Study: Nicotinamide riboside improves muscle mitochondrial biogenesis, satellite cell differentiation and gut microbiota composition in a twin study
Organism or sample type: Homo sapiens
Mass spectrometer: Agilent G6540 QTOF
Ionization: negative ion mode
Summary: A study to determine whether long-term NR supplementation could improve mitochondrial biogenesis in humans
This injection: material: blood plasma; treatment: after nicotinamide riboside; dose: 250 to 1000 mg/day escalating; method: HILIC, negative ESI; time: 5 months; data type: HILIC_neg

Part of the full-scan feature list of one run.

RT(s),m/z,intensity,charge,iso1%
332,338.996,1.1e3,-,-
332,704.993,8.1e2,-,-
333,464.997,9.0e2,-,-
333,383.000,8.6e2,-,-
334,484.992,9.8e2,-,-
334,631.001,8.0e2,-,-
335,356.996,8.3e2,-,-
336,374.993,9.4e2,-,-
336,458.995,8.6e2,-,-
337,426.991,9.0e2,-,-
338,298.995,8.4e2,-,-
338,496.996,8.1e2,-,-
338,488.985,8.1e2,-,-
339,384.939,1.2e3,-,-
339,418.994,1.2e3,-,-
339,236.980,9.3e2,-,-
340,350.991,1.1e3,-,-
340,643.000,7.9e2,-,-
341,318.985,1.0e3,-,-
341,340.995,9.4e2,-,-
341,417.001,9.1e2,-,-
341,424.989,8.5e2,-,-
341,368.989,8.0e2,-,-
342,244.986,1.2e3,-,-
342,544.990,8.1e2,-,-
342,525.002,9.0e2,-,-
342,180.973,8.9e2,-,-
342,627.003,8.8e2,-,-
342,412.986,8.1e2,-,-
343,322.994,1.1e3,-,-
343,441.000,9.9e2,-,-
343,454.997,8.1e2,-,-
343,484.992,8.7e2,-,-
343,386.989,8.2e2,-,-
343,314.993,8.0e2,-,-
344,130.062,1.0e3,-,-
344,470.995,9.3e2,-,-
344,486.998,9.2e2,-,-
344,394.989,8.0e2,-,-
345,406.996,1.1e3,-,-
345,372.998,9.5e2,-,-
345,410.992,8.7e2,-,-
345,682.995,8.0e2,-,-
345,478.990,9.6e2,-,-
345,256.988,8.0e2,-,-
346,580.999,9.0e2,-,-
346,338.990,8.4e2,-,-
346,342.994,8.0e2,-,-
346,434.996,8.8e2,-,-
346,423.000,8.8e2,-,-
346,578.995,8.7e2,-,-
346,386.993,8.2e2,-,-
347,532.998,1.1e3,-,-
347,456.994,1.1e3,-,-
347,472.998,9.6e2,-,-
347,230.988,9.3e2,-,-
347,636.999,9.3e2,-,-
347,561.001,8.5e2,-,-
348,390.999,1.2e3,-,-
348,554.998,1.1e3,-,-
348,522.998,1.1e3,-,-
348,440.997,1.1e3,-,-
348,226.994,1.0e3,-,-
348,601.001,9.2e2,-,-
348,320.997,8.8e2,-,-
348,626.993,8.7e2,-,-
348,570.995,8.3e2,-,-
348,400.996,8.3e2,-,-
348,430.993,8.2e2,-,-
348,374.991,1.1e3,-,-
348,376.989,1.1e3,-,-
348,468.994,1.1e3,-,-
348,384.992,9.7e2,-,-
348,516.996,9.5e2,-,-
348,658.994,9.0e2,-,-
348,480.997,8.8e2,-,-
348,482.999,8.5e2,-,-
348,530.995,8.4e2,-,-
348,629.003,8.2e2,-,-
348,500.999,8.1e2,-,-
348,258.997,8.0e2,-,-
349,573.002,8.9e2,-,-
349,396.995,8.8e2,-,-
349,404.997,8.5e2,-,-
349,484.998,8.3e2,-,-
349,508.998,8.1e2,-,-
349,360.996,8.0e2,-,-
350,452.997,8.2e2,-,-
350,403.000,1.0e3,-,-
350,308.998,9.6e2,-,-
350,420.994,9.0e2,-,-
350,567.000,9.0e2,-,-
350,632.999,8.1e2,-,-
351,572.992,8.9e2,-,-
351,478.999,8.8e2,-,-
351,334.993,8.1e2,-,-
351,438.996,1.0e3,-,-
352,400.997,9.8e2,-,-
352,458.988,9.8e2,-,-
352,440.990,9.6e2,-,-
353,240.994,9.1e2,-,-
353,450.991,9.0e2,-,-
353,494.994,9.3e2,-,-
353,392.988,8.5e2,-,-
354,336.992,1.1e3,-,-
354,568.997,8.5e2,-,-
354,832.997,9.2e2,-,-
354,346.993,8.2e2,-,-
355,350.991,9.9e2,-,-
355,340.999,8.7e2,-,-
355,617.000,8.6e2,-,-
355,436.994,8.4e2,-,-
356,348.998,9.3e2,-,-
356,394.993,8.9e2,-,-
356,416.995,8.6e2,-,-
356,777.004,8.4e2,-,-
356,424.993,9.3e2,-,-
356,406.994,8.9e2,-,-
356,534.998,8.6e2,-,-
356,566.995,8.4e2,-,-
356,550.993,8.3e2,-,-
356,611.002,8.0e2,-,-
357,256.985,1.1e3,-,-
357,341.005,9.4e2,-,-
357,500.993,9.2e2,-,-
357,594.995,8.9e2,-,-
357,585.001,8.1e2,-,-
357,372.992,9.8e2,-,-
357,443.000,9.0e2,-,-
357,354.991,8.7e2,-,-
358,218.988,9.7e2,-,-
358,619.004,9.5e2,-,-
358,487.002,9.4e2,-,-
358,396.989,8.3e2,-,-
358,522.995,8.0e2,-,-
359,386.992,9.9e2,-,-
359,316.987,9.1e2,-,-
359,544.996,9.0e2,-,-
359,352.990,8.3e2,-,-
359,368.986,8.1e2,-,-
360,532.996,8.9e2,-,-
360,314.990,8.6e2,-,-
360,346.996,8.0e2,-,-
361,344.989,8.7e2,-,-
361,542.998,8.6e2,-,-
361,520.995,8.3e2,-,-
361,650.991,8.2e2,-,-
361,300.994,8.8e2,-,-
362,458.992,9.7e2,-,-
362,306.999,9.3e2,-,-
362,496.998,9.0e2,-,-
362,526.992,8.4e2,-,-
363,482.994,8.8e2,-,-
363,226.994,8.3e2,-,-
364,402.994,9.3e2,-,-
364,452.998,9.1e2,-,-
364,401.001,8.9e2,-,-
364,390.993,8.6e2,-,-
364,621.003,1.1e3,-,-
364,318.986,9.9e2,-,-
364,340.998,8.8e2,-,-
364,488.997,8.7e2,-,-
364,571.002,8.4e2,-,-
364,538.995,8.4e2,-,-
365,356.996,1.1e3,-,-
365,568.993,1.0e3,-,-
365,296.997,9.2e2,-,-
365,483.003,9.2e2,-,-
365,594.999,8.7e2,-,-
365,480.995,8.1e2,-,-
365,240.990,8.2e2,-,-
366,344.983,1.1e3,-,-
366,733.008,8.1e2,-,-
367,338.993,9.6e2,-,-
367,292.985,8.2e2,-,-
367,368.988,1.0e3,-,-
367,436.987,9.9e2,-,-
367,370.994,9.3e2,-,-
367,388.995,8.5e2,-,-
368,334.997,9.3e2,-,-
368,455.000,8.1e2,-,-
368,552.995,8.5e2,-,-
368,767.012,8.0e2,-,-
369,526.998,8.5e2,-,-
369,536.997,8.3e2,-,-
370,562.999,8.8e2,-,-
370,656.997,8.3e2,-,-
370,604.999,9.1e2,-,-
370,362.994,8.5e2,-,-
371,474.987,8.1e2,-,-
372,373.002,8.5e2,-,-
372,478.996,8.3e2,-,-
372,725.007,8.0e2,-,-
372,464.994,7.9e2,-,-
372,518.997,9.3e2,-,-
372,666.998,9.1e2,-,-
372,501.000,8.3e2,-,-
372,386.991,8.3e2,-,-
373,309.000,9.8e2,-,-
373,456.996,9.3e2,-,-
